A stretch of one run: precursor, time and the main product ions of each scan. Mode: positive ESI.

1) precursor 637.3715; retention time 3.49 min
strong (>30%): 89.059 133.085 144.077
medium (5-30%): 166.089 177.111 221.140 633.838 635.324 635.380 635.398

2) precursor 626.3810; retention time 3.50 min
strong (>30%): 623.031 624.031
medium (5-30%): 89.060 133.085 177.110 541.011 622.023
weak (<5%): 476.989 540.008 559.014

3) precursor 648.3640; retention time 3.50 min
strong (>30%): 133.085 648.362
medium (5-30%): 87.045 89.058 177.113 221.131 276.159 645.351 645.882 646.365

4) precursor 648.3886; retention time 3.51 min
strong (>30%): 89.060 133.085 155.097 177.110
medium (5-30%): 124.079 221.141 637.368 645.340 645.370 645.873

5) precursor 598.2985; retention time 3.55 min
strong (>30%): 184.073 595.362 598.298
medium (5-30%): 133.085 167.067 596.349
weak (<5%): 267.160 283.165 353.157 395.192

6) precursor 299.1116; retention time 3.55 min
strong (>30%): 299.108
medium (5-30%): 111.080 113.132 177.011 186.005 211.061 211.178 247.083 263.166 265.094

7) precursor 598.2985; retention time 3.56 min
strong (>30%): 184.072 595.357 598.298
medium (5-30%): 125.000 335.176 595.268 595.302 596.342
weak (<5%): 185.078 188.104

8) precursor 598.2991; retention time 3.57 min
strong (>30%): 184.075 595.348 598.302
medium (5-30%): 299.115 323.180 425.190 453.254 596.280 596.316 596.369

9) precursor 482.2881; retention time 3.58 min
strong (>30%): 133.086 173.100 177.111 199.124 479.258
medium (5-30%): 89.061 155.110 183.100 265.143 480.264

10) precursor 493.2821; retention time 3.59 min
strong (>30%): 491.260 493.280
medium (5-30%): 89.062 124.080 133.085 143.109 144.076 166.090 490.272 490.788

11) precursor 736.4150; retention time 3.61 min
strong (>30%): 351.215 733.942 736.412
medium (5-30%): 89.060 133.082 177.111 368.176 726.421 733.408 734.437

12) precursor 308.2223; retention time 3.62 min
strong (>30%): 308.224
medium (5-30%): 99.043 209.153 211.164 217.156 219.094 271.177 275.203 290.169 293.206

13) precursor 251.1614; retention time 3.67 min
strong (>30%): 251.160
medium (5-30%): 121.065 177.064 202.096 206.034
weak (<5%): 101.095 177.164 185.060 206.159 214.103

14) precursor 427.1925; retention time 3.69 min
strong (>30%): 425.216 427.195
medium (5-30%): 111.041 125.061 125.095 135.080 211.128 227.120 407.236
weak (<5%): 265.141

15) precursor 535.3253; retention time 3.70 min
strong (>30%): 89.059 102.067 124.081 133.086 177.112 199.122 221.139 533.278 535.321
medium (5-30%): 80.056

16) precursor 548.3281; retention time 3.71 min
strong (>30%): 133.085 177.112
medium (5-30%): 89.060 124.079 155.097 175.088 188.104 199.127 211.123 545.307

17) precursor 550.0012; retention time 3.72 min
strong (>30%): 89.060 124.079 133.086 177.114 547.293
medium (5-30%): 155.101 168.107 221.140 321.176 547.251

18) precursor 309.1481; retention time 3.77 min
strong (>30%): 307.190 309.146
medium (5-30%): 117.070 135.081 161.066 181.110 191.108 207.079 234.069 273.179

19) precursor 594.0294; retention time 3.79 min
strong (>30%): 89.056 133.087 155.099 167.108 221.135 307.144 317.183 438.259 591.316 592.343

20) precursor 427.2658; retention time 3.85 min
strong (>30%): 425.213 427.267
medium (5-30%): 129.090 165.093 176.046 183.094 207.094 391.222 409.229 425.255

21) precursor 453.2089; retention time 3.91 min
strong (>30%): 451.267 453.212
medium (5-30%): 165.090 209.080 309.172 335.182 433.253 437.269 450.249
weak (<5%): 450.210

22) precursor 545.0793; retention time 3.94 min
strong (>30%): 133.086 177.110
medium (5-30%): 89.058 102.067 124.084 221.135 265.170 325.099 357.153 543.252

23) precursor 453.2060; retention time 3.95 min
strong (>30%): 451.267 453.209
medium (5-30%): 133.087 165.093 251.126 291.150 309.169 335.183 433.212 450.256

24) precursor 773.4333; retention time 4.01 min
strong (>30%): 443.197 444.206
medium (5-30%): 227.059 301.095 387.205 427.235 441.212 444.167 445.203 770.457

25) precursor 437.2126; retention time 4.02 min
strong (>30%): 435.239 435.272 437.217
medium (5-30%): 107.083 235.091 237.078 404.263 417.241 417.259
weak (<5%): 89.060

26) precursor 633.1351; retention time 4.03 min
strong (>30%): 80.055 89.062 133.085 155.099 177.113 199.128 221.137 631.314 631.340
medium (5-30%): 102.066

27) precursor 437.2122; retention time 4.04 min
strong (>30%): 435.272 437.217
medium (5-30%): 81.071 143.105 145.103 211.126 213.110 335.182 417.259 435.159

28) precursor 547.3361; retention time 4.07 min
strong (>30%): 89.061 133.082 146.094 177.111 189.049 333.208 428.169 545.267 545.318 545.366

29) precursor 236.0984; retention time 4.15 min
strong (>30%): 236.096
medium (5-30%): 97.102 107.084 116.030 154.056 155.061 194.120 209.045 211.025 227.058

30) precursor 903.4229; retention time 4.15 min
strong (>30%): 471.187
medium (5-30%): 227.059 245.067 263.081 301.095 455.227 472.193 473.203
weak (<5%): 209.046 475.190

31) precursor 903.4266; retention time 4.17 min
strong (>30%): 471.191
medium (5-30%): 227.063 245.065 263.082 301.096 319.107 455.228 472.197 473.190 903.437

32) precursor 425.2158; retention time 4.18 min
strong (>30%): 425.212
medium (5-30%): 153.091 183.100 223.111 245.065 285.017 323.148 407.202 423.196 423.230

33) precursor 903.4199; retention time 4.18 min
strong (>30%): 471.191 472.194
medium (5-30%): 301.093 319.106 455.225 467.259 469.227 899.513 901.539 903.421

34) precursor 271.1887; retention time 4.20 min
strong (>30%): 271.190
medium (5-30%): 85.062 158.074 165.148 187.006 195.097 215.129 221.098 251.084 253.175

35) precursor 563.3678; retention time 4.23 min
strong (>30%): 561.308 561.346
medium (5-30%): 173.100 177.112 363.227 387.232 388.233 474.291 543.324 561.232

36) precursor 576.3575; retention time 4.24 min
strong (>30%): 125.095 153.092 167.107 419.225 461.258 523.312 541.305 559.335 573.305 573.349

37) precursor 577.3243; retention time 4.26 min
strong (>30%): 574.308 575.318
medium (5-30%): 80.056 146.094 351.214 401.220 415.238 463.259 541.304 558.328

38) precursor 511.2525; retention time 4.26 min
strong (>30%): 509.274 511.255
medium (5-30%): 125.097 203.055 277.134 281.164 421.270 491.259 509.229 509.304

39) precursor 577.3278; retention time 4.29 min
strong (>30%): 575.316 577.334
medium (5-30%): 132.083 137.097 227.129 373.225 377.186 385.240 491.012 574.325

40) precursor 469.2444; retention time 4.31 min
strong (>30%): 467.231 467.260 469.244
medium (5-30%): 99.043 123.115 227.130 451.263 452.312 466.248 467.303

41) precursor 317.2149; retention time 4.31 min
strong (>30%): 317.213
medium (5-30%): 107.083 123.118 149.094 161.132 254.198 257.155 298.203 299.102 299.203

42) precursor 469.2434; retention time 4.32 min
strong (>30%): 467.223 469.242
medium (5-30%): 125.095 133.084 181.083 191.107 243.122 466.244 466.282 467.262

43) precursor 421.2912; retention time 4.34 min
strong (>30%): 419.234 421.287
medium (5-30%): 137.060 209.114 232.012 285.142 311.118 419.189 419.273 419.310

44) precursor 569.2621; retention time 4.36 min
strong (>30%): 566.379 567.311 569.263
medium (5-30%): 95.083 115.067 125.099 227.130 409.177 567.246 567.375

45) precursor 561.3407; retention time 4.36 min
strong (>30%): 559.299 559.322 561.337
medium (5-30%): 117.089 213.117 245.138 265.140 333.194 527.322 558.303

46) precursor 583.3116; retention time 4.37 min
strong (>30%): 285.019 580.356 581.253 581.300 583.310
medium (5-30%): 115.073 133.087 464.269 533.331 581.364

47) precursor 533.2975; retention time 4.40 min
strong (>30%): 125.095 149.098 157.089 227.126 355.206 373.222 515.277 531.251 531.293
medium (5-30%): 143.107

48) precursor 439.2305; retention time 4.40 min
strong (>30%): 439.231
medium (5-30%): 139.074 251.125 263.079 277.143 312.130 394.207 436.273 437.206 437.258

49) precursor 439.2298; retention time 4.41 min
strong (>30%): 439.228
medium (5-30%): 105.073 148.074 173.096 194.029 214.104 251.134 436.278 437.189 437.278

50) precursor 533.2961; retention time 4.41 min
strong (>30%): 355.211 515.288 531.242 531.301 531.358 533.304
medium (5-30%): 213.106 227.127 345.188 516.295

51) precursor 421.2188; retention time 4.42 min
strong (>30%): 233.116 419.241 421.216
medium (5-30%): 174.035 221.116 227.059 233.154 234.138 241.116 282.183

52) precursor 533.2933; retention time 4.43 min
strong (>30%): 125.096 231.124 369.225 373.193 387.205 387.240 401.211 515.292 531.286 531.356

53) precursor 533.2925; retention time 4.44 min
strong (>30%): 199.094 213.110 245.141 249.108 345.187 355.182 387.234 419.235 531.303 531.349

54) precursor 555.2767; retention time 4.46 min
strong (>30%): 555.273
medium (5-30%): 87.067 195.100 227.128 299.176 535.329 552.323 552.352 553.261 553.309

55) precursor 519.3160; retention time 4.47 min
strong (>30%): 373.223 501.306 517.307
medium (5-30%): 81.071 125.093 133.084 245.148 289.158 355.205 483.298

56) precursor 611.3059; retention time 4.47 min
strong (>30%): 609.319 611.303
medium (5-30%): 228.146 409.216 423.193 437.212 591.361 608.335 608.366 609.367

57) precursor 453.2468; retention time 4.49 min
strong (>30%): 451.235 451.269 453.243
medium (5-30%): 97.102 121.040 125.095 147.118 156.010 433.253 450.262

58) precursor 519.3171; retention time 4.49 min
strong (>30%): 517.273 517.311 519.325
medium (5-30%): 125.094 189.115 231.123 245.139 304.160 387.236 501.303

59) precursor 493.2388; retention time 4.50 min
strong (>30%): 493.239
medium (5-30%): 167.069 171.104 191.107 249.111 305.133 307.188 490.952 491.263 491.296

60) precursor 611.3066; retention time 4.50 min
strong (>30%): 611.302
medium (5-30%): 145.102 227.127 357.203 399.242 423.194 437.215 451.192 609.252 609.328

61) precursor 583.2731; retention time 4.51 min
strong (>30%): 583.273
medium (5-30%): 103.079 133.087 202.117 566.346 579.848 580.308 580.345 581.306 581.361

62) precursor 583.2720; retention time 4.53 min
strong (>30%): 583.275
medium (5-30%): 115.077 133.086 227.130 337.157 409.195 567.311 580.347 581.295 581.355

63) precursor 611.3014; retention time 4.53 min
strong (>30%): 611.306
medium (5-30%): 139.072 167.110 421.144 423.187 437.208 591.346 608.337 608.400 609.347

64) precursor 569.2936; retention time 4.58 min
strong (>30%): 569.295
medium (5-30%): 109.063 381.189 553.312 566.326 566.370 567.281 567.320 567.354
weak (<5%): 411.266

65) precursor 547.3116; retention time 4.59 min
strong (>30%): 199.098 227.131 373.221 387.203 511.292 529.303 545.317 545.343
medium (5-30%): 189.109 359.209

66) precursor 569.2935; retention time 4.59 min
strong (>30%): 569.294
medium (5-30%): 381.185 566.366 567.287 567.346
weak (<5%): 133.085 153.093 245.138 415.230 416.238

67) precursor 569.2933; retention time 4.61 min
strong (>30%): 569.293
medium (5-30%): 381.188 566.370 567.277 567.324
weak (<5%): 125.091 395.205 415.220 566.300 566.337

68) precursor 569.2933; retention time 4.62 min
strong (>30%): 569.293
medium (5-30%): 125.100 147.080 245.136 381.190 409.215 415.228 566.371 567.270 567.326

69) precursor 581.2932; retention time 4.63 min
strong (>30%): 579.308 579.348 581.295
medium (5-30%): 193.119 293.178 395.207 421.179 421.258 464.270 578.335

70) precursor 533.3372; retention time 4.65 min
strong (>30%): 221.106 373.212 497.305 518.322 531.303
medium (5-30%): 83.087 125.095 345.230 355.208 530.351

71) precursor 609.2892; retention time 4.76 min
strong (>30%): 609.287
medium (5-30%): 119.082 133.084 213.108 227.057 435.210 437.215 607.275 607.321 607.374

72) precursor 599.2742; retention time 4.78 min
strong (>30%): 596.321 597.290 597.362 599.273
medium (5-30%): 175.141 177.117 211.091 227.057 411.164 425.185

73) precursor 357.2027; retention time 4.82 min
strong (>30%): 357.206
medium (5-30%): 117.050 127.115 135.120 144.044 225.093 228.118 245.045 263.122 289.158

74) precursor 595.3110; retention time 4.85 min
strong (>30%): 595.312
medium (5-30%): 133.102 143.115 561.338 592.317 592.403 593.332 593.413
weak (<5%): 233.112 277.163

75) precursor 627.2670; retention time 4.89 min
strong (>30%): 624.034 624.308 625.313 627.269
medium (5-30%): 89.060 227.130 245.073 263.081 453.178 625.360

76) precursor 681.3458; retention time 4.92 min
strong (>30%): 679.335 679.459 681.345
medium (5-30%): 89.058 131.092 133.083 135.082 377.194 663.363 679.404

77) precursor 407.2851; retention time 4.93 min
strong (>30%): 407.281
medium (5-30%): 121.040 141.064 203.142 250.088 259.192 275.135 387.246 405.224 405.287

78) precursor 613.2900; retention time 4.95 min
strong (>30%): 611.304 613.289
medium (5-30%): 125.095 133.089 213.116 227.126 245.067 423.192 425.189 597.334

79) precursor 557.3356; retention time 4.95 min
strong (>30%): 133.082 227.124 555.309 555.343 557.328
medium (5-30%): 125.097 143.106 177.112 371.229 541.322

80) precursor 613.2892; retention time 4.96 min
strong (>30%): 245.072 611.307 613.297
medium (5-30%): 89.061 133.086 227.127 228.127 263.083 425.186 453.177

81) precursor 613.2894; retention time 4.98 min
strong (>30%): 611.319 613.291
medium (5-30%): 89.061 133.084 177.111 425.184 426.190 453.177 597.325 610.314

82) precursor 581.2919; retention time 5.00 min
strong (>30%): 578.340 579.307 579.347 581.295
medium (5-30%): 109.062 125.095 133.087 167.106 227.132 416.237

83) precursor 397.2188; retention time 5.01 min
strong (>30%): 397.219
medium (5-30%): 95.091 153.089 189.153 193.119 245.156 350.668 359.290 390.169 395.249

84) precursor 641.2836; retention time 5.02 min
strong (>30%): 227.128 453.178 639.335 641.287
medium (5-30%): 227.054 245.069 263.080 415.165 471.186 638.387

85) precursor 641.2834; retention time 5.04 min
strong (>30%): 453.182 641.284
medium (5-30%): 227.061 227.127 245.073 263.080 301.099 471.179 638.334 639.338

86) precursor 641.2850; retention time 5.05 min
strong (>30%): 453.179 641.286
medium (5-30%): 209.044 227.059 227.128 245.070 263.079 301.095 471.190 639.336

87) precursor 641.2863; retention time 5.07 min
strong (>30%): 641.284
medium (5-30%): 89.062 227.058 227.130 245.068 263.079 415.161 453.179 454.181 639.383

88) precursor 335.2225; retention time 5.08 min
strong (>30%): 335.219
medium (5-30%): 333.197
weak (<5%): 99.080 173.109 193.059 227.059 287.198 297.964 313.096 324.173

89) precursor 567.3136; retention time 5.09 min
strong (>30%): 565.315 565.352 567.317
medium (5-30%): 89.060 189.127 193.121 205.153 347.690 375.258 564.356

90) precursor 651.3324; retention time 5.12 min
strong (>30%): 649.360 651.337
medium (5-30%): 89.058 177.115 227.127 336.234 431.246 648.416 649.295 649.406

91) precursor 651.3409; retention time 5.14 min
strong (>30%): 131.084 201.129 209.115 227.129 263.092 335.211 336.222 593.407 648.378 649.352

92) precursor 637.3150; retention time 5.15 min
strong (>30%): 124.080 449.218 634.377 635.322 635.414
medium (5-30%): 157.085 177.110 263.083 437.216 634.619

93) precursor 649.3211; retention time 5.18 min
strong (>30%): 335.222 649.323
medium (5-30%): 133.086 202.118 273.162 461.212 646.389 647.325 647.388 647.415

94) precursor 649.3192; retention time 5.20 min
strong (>30%): 649.324
medium (5-30%): 227.127 235.093 249.111 335.214 423.214 461.218 646.399 647.336 647.407

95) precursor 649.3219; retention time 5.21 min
strong (>30%): 649.320
medium (5-30%): 133.082 155.101 335.226 646.403 647.332 647.380 647.429
weak (<5%): 115.074 121.097

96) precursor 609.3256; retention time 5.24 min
strong (>30%): 133.086 607.308 607.343 607.403 609.324
medium (5-30%): 109.074 125.099 426.333 605.407 606.365

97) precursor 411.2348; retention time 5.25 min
strong (>30%): 411.237
medium (5-30%): 211.089 409.218 409.307 409.349
weak (<5%): 107.083 151.145 275.201 309.203 403.691

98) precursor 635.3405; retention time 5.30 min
strong (>30%): 635.339
medium (5-30%): 173.124 249.109 317.207 319.225 335.220 429.253 633.324 633.383 633.422

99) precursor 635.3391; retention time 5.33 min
strong (>30%): 635.339
medium (5-30%): 102.069 167.106 249.108 299.201 317.214 323.139 331.151 633.328 633.370

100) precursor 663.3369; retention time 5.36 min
strong (>30%): 663.336
medium (5-30%): 223.136 249.106 349.199 437.210 475.231 625.356 661.319 661.386 661.433

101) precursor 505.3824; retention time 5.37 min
strong (>30%): 350.316 351.319 505.385
medium (5-30%): 225.096 225.127 226.100 485.325 503.254 503.306 503.348

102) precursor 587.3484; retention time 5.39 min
strong (>30%): 227.128 397.223 399.236 551.320 569.328 585.345
medium (5-30%): 171.103 189.111 570.339 585.383

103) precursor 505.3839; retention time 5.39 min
strong (>30%): 350.316 503.305 505.385
medium (5-30%): 143.108 225.099 351.322 420.177 467.295 503.349 503.503

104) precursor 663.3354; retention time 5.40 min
strong (>30%): 663.335
medium (5-30%): 249.109 475.233 661.387
weak (<5%): 125.096 335.212 345.199 369.190 476.233 660.384

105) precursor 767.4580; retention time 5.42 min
strong (>30%): 765.437 767.450
medium (5-30%): 139.115 171.102 353.200 511.333 729.431 763.424 763.479 764.421

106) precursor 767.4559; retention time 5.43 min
strong (>30%): 765.420 767.459
medium (5-30%): 177.112 351.218 579.340 747.440 763.458 764.426 764.478 765.481

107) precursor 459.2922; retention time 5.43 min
strong (>30%): 459.291
medium (5-30%): 109.103 143.094 175.101 201.140 271.165 285.187 442.342 457.315 457.355

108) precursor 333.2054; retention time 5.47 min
strong (>30%): 333.203
medium (5-30%): 91.052 109.105 123.073 149.060 217.111 256.133 313.688 325.140 331.195

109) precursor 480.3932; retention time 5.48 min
strong (>30%): 350.317 480.393
medium (5-30%): 199.168 200.106 351.315 477.275 478.293 478.410
weak (<5%): 159.118 461.290

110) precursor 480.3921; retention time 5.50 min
strong (>30%): 350.318 480.391
medium (5-30%): 101.025 200.100 240.268 281.302 351.317 478.279 478.409
weak (<5%): 247.201

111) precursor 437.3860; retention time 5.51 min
strong (>30%): 437.385
medium (5-30%): 157.096 435.269 435.322 435.365
weak (<5%): 89.058 139.086 155.081 179.113 419.272

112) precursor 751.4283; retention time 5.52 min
strong (>30%): 749.423 751.425
medium (5-30%): 171.105 339.185 435.341 561.308 563.296 564.299 747.403 749.787

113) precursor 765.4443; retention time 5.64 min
strong (>30%): 765.434
medium (5-30%): 131.092 199.144 211.098 227.204 327.200 437.224 761.446 762.374 763.424

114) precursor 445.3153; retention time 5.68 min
strong (>30%): 445.313
medium (5-30%): 383.149 401.171 419.181 437.168 442.191 443.337
weak (<5%): 163.147 197.131 442.229

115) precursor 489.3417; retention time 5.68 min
strong (>30%): 419.178 489.341
medium (5-30%): 277.006 383.155 401.168 420.182 437.187 442.199 443.197 487.326

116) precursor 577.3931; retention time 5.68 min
strong (>30%): 577.394
medium (5-30%): 227.124 575.320
weak (<5%): 188.098 249.213 393.245 413.217 574.399 575.369 575.408

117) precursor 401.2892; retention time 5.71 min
strong (>30%): 282.278 401.288
medium (5-30%): 283.283
weak (<5%): 125.094 146.105 305.129 383.282 399.245 399.323

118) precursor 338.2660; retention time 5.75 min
strong (>30%): 338.268
medium (5-30%): 113.075 130.098 133.101 189.116 211.139 235.093 259.155 319.228 336.294
